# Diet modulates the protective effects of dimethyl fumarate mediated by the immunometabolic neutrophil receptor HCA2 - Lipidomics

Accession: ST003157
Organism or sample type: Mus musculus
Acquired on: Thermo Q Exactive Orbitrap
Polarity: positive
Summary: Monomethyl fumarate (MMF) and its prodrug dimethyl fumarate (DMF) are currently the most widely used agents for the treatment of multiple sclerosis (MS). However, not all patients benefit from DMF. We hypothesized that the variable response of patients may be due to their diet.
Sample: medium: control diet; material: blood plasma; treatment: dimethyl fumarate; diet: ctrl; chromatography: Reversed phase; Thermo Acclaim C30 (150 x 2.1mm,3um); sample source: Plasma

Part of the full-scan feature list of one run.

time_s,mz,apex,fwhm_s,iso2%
508,2402.1791,2.5e6,34,-
508,2336.6777,2.2e6,11,-
508,716.5554,1.7e6,12,-
508,790.5757,1.7e6,24,-
508,1128.8332,1.6e6,15,-
508,1169.3446,1.5e6,11,-
508,1429.1243,1.3e6,12,-
512,1535.1490,1.0e7,12,53
512,1647.6170,4.9e6,12,-
512,2051.4064,4.4e6,12,-
512,1649.1292,4.1e6,10,-
512,1596.1240,3.3e6,12,-
512,1668.1039,2.4e6,29,-
512,2012.4045,2.0e6,21,-
512,1233.8455,1.8e6,18,-
512,2415.6773,1.8e6,15,-
512,2467.6805,1.6e6,15,-
516,599.5011,6.3e6,17,-
516,1244.8404,4.9e6,13,-
516,1557.1298,2.8e6,13,-
516,1630.1052,2.1e6,14,-
516,764.5605,1.5e6,13,-
516,1632.1131,1.1e6,21,-
518,805.6200,6.0e6,14,-
522,796.5831,7.6e6,17,-
522,625.5168,5.3e6,20,-
522,841.5677,2.8e6,13,-
526,1520.2061,7.2e6,14,-
526,872.5356,2.6e6,19,-
526,1656.1103,2.2e6,19,-
526,2011.3901,1.4e6,27,-
528,1978.8973,9.2e6,12,-
528,623.5028,8.9e6,13,-
528,2367.6678,8.6e6,22,-
528,2346.1863,7.8e6,12,-
528,1575.1165,7.7e6,12,-
528,782.4508,7.5e6,12,-
528,1954.9045,6.4e6,12,-
528,1965.8965,6.4e6,10,-
528,1195.3263,6.3e6,13,-
528,1184.3396,5.2e6,10,-
528,2356.6757,4.7e6,12,-
528,2760.9548,3.4e6,10,-
528,1485.1346,2.8e6,13,-
528,1957.9022,2.7e6,12,-
528,793.5549,2.3e6,19,-
528,1606.1044,2.0e6,17,-
528,820.5231,2.0e6,16,-
528,2365.6715,1.8e6,12,-
532,1979.4000,8.8e6,12,-
532,575.5014,4.1e6,23,-
532,2361.6728,3.5e6,12,-
532,2380.6767,3.2e6,12,-
532,2305.6682,2.9e6,23,-
532,1958.3947,2.6e6,12,-
532,2378.6694,2.1e6,12,-
532,2340.6866,2.0e6,13,-
532,2332.6806,1.6e6,12,-
535,1990.3993,8.0e6,12,-
535,1990.8984,7.8e6,10,-
535,1599.6179,7.3e6,10,-
535,1572.0979,6.3e6,10,-
535,2373.1826,4.3e6,10,-
535,791.5370,3.2e6,20,-
535,2307.6752,3.1e6,27,-
535,1598.1162,1.9e6,40,-
538,1562.1097,5.9e6,19,-
538,1563.6216,1.8e6,32,-
542,1502.1123,3.7e6,17,-
542,2333.6862,2.3e6,39,-
545,705.5874,9.4e6,17,-
545,1908.9132,8.0e6,13,-
545,1527.1126,6.1e6,20,-
545,1148.3341,5.3e6,13,-
545,2319.6823,2.7e6,23,-
548,1916.8941,7.3e6,13,-
548,379.0267,6.3e6,13,-
548,379.2775,5.4e6,13,-
548,758.3520,4.1e6,17,-
552,1159.3316,8.1e6,14,-
552,1549.1331,7.7e6,11,-
552,2308.6831,7.6e6,21,-
552,2301.7009,5.3e6,17,-
552,2689.9574,4.0e6,13,-
552,1541.9370,3.8e6,13,-
552,2334.1794,3.4e6,26,-
552,2312.6994,3.3e6,17,-
552,2313.2041,2.9e6,17,-
555,1172.3376,8.1e6,16,-
555,2349.7101,7.1e6,23,-
555,1619.1827,6.3e6,10,-
555,2326.7130,6.2e6,17,-
555,2348.1991,5.2e6,13,-
555,796.5210,4.3e6,20,-
555,651.5317,3.2e6,13,-
555,1955.4075,3.2e6,13,-
555,1942.3934,3.0e6,24,-
559,599.5015,9.6e6,13,-
559,1577.1356,7.6e6,13,106
559,1970.4283,5.5e6,9,-
